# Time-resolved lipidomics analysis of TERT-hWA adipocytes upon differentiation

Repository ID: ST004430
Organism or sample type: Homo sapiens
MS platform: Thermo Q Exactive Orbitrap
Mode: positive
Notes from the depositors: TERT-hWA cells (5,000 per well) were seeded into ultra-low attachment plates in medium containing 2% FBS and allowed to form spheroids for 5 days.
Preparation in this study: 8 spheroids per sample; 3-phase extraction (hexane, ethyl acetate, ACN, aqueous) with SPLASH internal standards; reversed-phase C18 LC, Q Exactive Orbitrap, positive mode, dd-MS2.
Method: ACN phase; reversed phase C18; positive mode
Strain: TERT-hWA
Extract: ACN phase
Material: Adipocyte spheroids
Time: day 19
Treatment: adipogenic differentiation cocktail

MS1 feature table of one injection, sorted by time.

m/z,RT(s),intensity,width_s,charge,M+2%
293.211,14,1.2e4,22,-,-
520.833,14,1.1e4,11,-,-
448.784,25,1.1e4,16,-,-
834.768,25,1.1e4,19,-,-
251.001,25,1.0e4,25,-,-
275.124,28,1.5e4,24,-,-
514.876,31,1.2e4,14,-,-
365.346,33,1.4e4,33,-,-
411.172,33,1.1e4,22,-,-
672.527,36,1.1e4,33,-,-
379.362,36,1.1e4,16,-,-
620.777,39,1.4e4,22,-,-
271.116,49,1.8e5,13,-,-
271.152,52,1.7e5,11,-,-
253.141,52,1.5e5,19,-,-
295.152,52,1.4e5,24,-,-
289.141,52,1.4e5,8,-,-
292.212,52,1.2e5,19,-,-
294.155,52,1.2e5,30,-,-
313.162,52,9.8e4,11,-,-
285.131,52,9.5e4,16,-,-
284.961,52,8.0e4,19,-,-
281.173,55,1.2e5,16,-,-
296.243,55,1.0e5,13,-,-
286.958,55,8.0e4,16,-,-
377.230,58,1.6e5,11,-,-
284.186,58,8.8e4,13,-,-
263.162,58,6.6e4,14,-,-
319.188,58,6.5e4,22,-,-
335.220,58,6.1e4,32,-,-
335.183,58,5.0e4,19,-,-
298.238,60,8.9e4,30,-,-
309.204,60,7.9e4,35,-,-
275.162,60,7.7e4,11,-,-
270.207,60,7.5e4,32,-,-
305.173,60,5.4e4,22,-,-
345.204,60,4.9e4,13,-,-
330.228,60,3.8e4,32,-,-
277.142,63,1.3e5,19,-,-
258.207,63,1.2e5,16,-,-
272.222,63,8.5e4,35,-,-
286.238,63,8.3e4,38,-,-
281.211,63,7.2e4,19,-,-
321.205,63,7.0e4,22,-,-
289.179,63,5.8e4,22,-,-
265.179,63,5.5e4,27,-,-
284.222,63,5.2e4,24,-,-
302.233,63,4.7e4,30,-,-
359.219,63,4.6e4,13,-,-
344.280,63,4.4e4,72,-,-
256.191,63,4.3e4,16,-,-
338.232,63,3.2e4,16,-,-
462.781,63,3.2e4,27,-,-
374.291,63,2.8e4,11,-,-
294.228,65,1.5e5,13,-,-
311.185,65,1.4e5,14,-,-
377.209,65,1.0e5,14,-,-
342.373,65,9.2e4,14,-,-
255.196,65,8.7e4,27,-,-
322.259,65,8.4e4,16,-,-
316.249,65,6.6e4,35,-,-
319.226,65,5.5e4,19,-,-
326.233,65,5.1e4,19,-,-
286.202,65,4.7e4,32,-,-
448.668,65,3.5e4,11,-,-
770.535,65,3.3e4,13,-,-
520.739,65,3.3e4,14,-,-
344.244,65,3.3e4,51,-,-
294.264,68,1.4e5,8,-,-
358.222,68,1.1e5,11,-,-
269.210,68,9.8e4,46,-,-
356.244,68,7.8e4,40,-,-
322.223,68,6.6e4,22,-,-
386.254,68,6.6e4,16,-,-
283.190,68,5.8e4,30,-,-
516.668,68,4.8e4,11,-,-
382.296,68,4.3e4,24,-,-
285.206,68,3.8e4,30,-,-
297.205,68,3.5e4,24,-,-
308.222,68,3.4e4,35,-,-
303.232,71,1.1e5,22,-,-
356.280,71,1.0e5,22,-,-
456.712,71,8.7e4,22,-,-
398.753,71,8.4e4,22,-,-
334.295,71,7.3e4,16,-,-
458.709,71,5.4e4,16,-,-
354.264,71,5.3e4,30,-,-
514.670,71,4.4e4,14,-,-
338.269,74,1.3e5,14,-,-
314.233,74,1.2e5,13,-,-
280.838,74,1.2e5,59,-,-
342.264,74,1.1e5,19,-,-
340.794,74,1.0e5,30,-,-
342.228,74,8.3e4,11,-,-
340.249,74,8.2e4,14,-,-
329.209,74,7.1e4,27,-,-
295.227,74,5.5e4,40,-,-
396.756,74,5.1e4,27,-,-
406.784,74,5.0e4,32,-,-
326.269,74,4.8e4,38,-,-
408.781,74,4.6e4,30,-,-
454.714,74,4.4e4,16,-,-
263.201,74,4.2e4,16,-,-
261.185,74,3.8e4,13,-,-
342.790,74,3.7e4,19,-,-
400.750,74,3.4e4,22,-,-
302.269,74,3.1e4,24,-,-
352.285,76,1.0e5,24,-,-
338.797,76,8.9e4,32,-,-
294.241,76,6.9e4,14,-,-
332.244,76,6.3e4,27,-,-
270.243,76,5.9e4,19,-,-
257.212,76,5.5e4,22,-,-
370.296,76,4.1e4,27,-,-
292.226,76,3.9e4,11,-,-
420.258,76,3.7e4,16,-,-
262.253,76,3.2e4,224,-,-
336.852,76,2.8e4,75,-,-
300.181,76,2.6e4,64,-,-
271.170,79,1.2e5,14,-,-
285.185,79,1.0e5,19,-,-
257.100,79,8.6e4,11,-,-
282.835,79,8.4e4,38,-,-
330.264,79,7.5e4,46,-,-
251.128,79,7.5e4,13,-,-
328.248,79,6.6e4,30,-,-
283.227,79,4.7e4,32,-,-
254.248,79,4.0e4,21,-,-
538.800,79,3.5e4,35,-,-
466.741,79,2.9e4,16,-,-
374.254,79,2.8e4,35,-,-
596.759,79,2.2e4,13,-,-
253.180,82,1.8e5,11,-,-
587.367,82,1.2e5,11,-,-
325.200,82,1.1e5,19,-,-
370.259,82,8.7e4,22,-,-
350.269,82,8.7e4,46,-,-
565.856,82,8.5e4,11,-,-
328.082,82,6.7e4,11,-,-
305.211,82,6.1e4,32,-,-
312.217,82,3.5e4,22,-,-
346.259,82,3.0e4,27,-,-
266.212,82,2.9e4,21,-,-
352.234,82,2.0e4,21,-,-
521.328,84,1.4e5,8,-,-
543.341,84,1.3e5,11,-,-
343.132,84,8.9e4,13,-,-
337.236,84,8.6e4,19,-,-
323.221,84,7.3e4,16,-,-
376.306,84,7.0e4,11,-,-
368.280,84,6.4e4,19,-,-
280.249,84,5.0e4,30,-,-
345.240,84,4.2e4,59,-,-
358.296,84,4.2e4,72,-,-
350.822,84,4.0e4,345,-,-
422.770,84,3.1e4,72,-,-
263.147,84,2.8e4,11,-,-
474.772,84,2.3e4,29,-,-
499.315,87,1.0e5,11,-,-
287.201,87,8.7e4,30,-,-
293.210,87,6.9e4,40,-,-
332.259,87,6.7e4,16,-,-
316.285,87,6.1e4,35,-,-
364.811,87,6.1e4,229,-,-
348.826,87,6.0e4,133,-,-
278.894,87,6.0e4,168,-,-
346.296,87,3.8e4,37,-,-
271.206,87,2.6e4,35,-,-
476.770,87,2.1e4,24,-,-
466.294,90,1.2e5,13,-,-
310.238,90,5.2e4,46,-,-
271.116,90,4.4e4,11,-,-
366.301,90,3.7e4,59,-,-
277.216,90,2.8e4,72,-,-
294.170,90,2.2e4,67,-,-
309.242,90,2.2e4,19,-,-
365.137,92,1.5e5,11,-,-
384.275,92,1.2e5,13,-,-
277.180,92,1.1e5,13,-,-
291.195,92,4.9e4,11,-,-
364.285,92,4.9e4,13,-,-
336.254,92,2.9e4,27,-,-
386.291,92,2.7e4,21,-,-
307.189,95,1.4e5,13,-,-
339.217,95,1.1e5,19,-,-
382.259,95,9.3e4,11,-,-
286.274,95,4.7e4,35,-,-
390.322,95,2.5e4,16,-,-
294.243,98,1.2e5,11,-,-
265.217,98,8.5e4,13,-,-
378.322,98,6.1e4,8,-,-
310.274,98,5.9e4,13,-,-
277.163,98,2.5e4,13,-,-
752.517,101,1.4e5,11,-,-
415.107,101,1.1e5,13,-,-
369.348,101,1.1e5,8,-,-
477.097,101,8.5e4,13,-,-
251.201,101,7.4e4,43,-,-
493.123,101,6.3e4,13,-,-
483.094,101,5.6e4,11,-,-
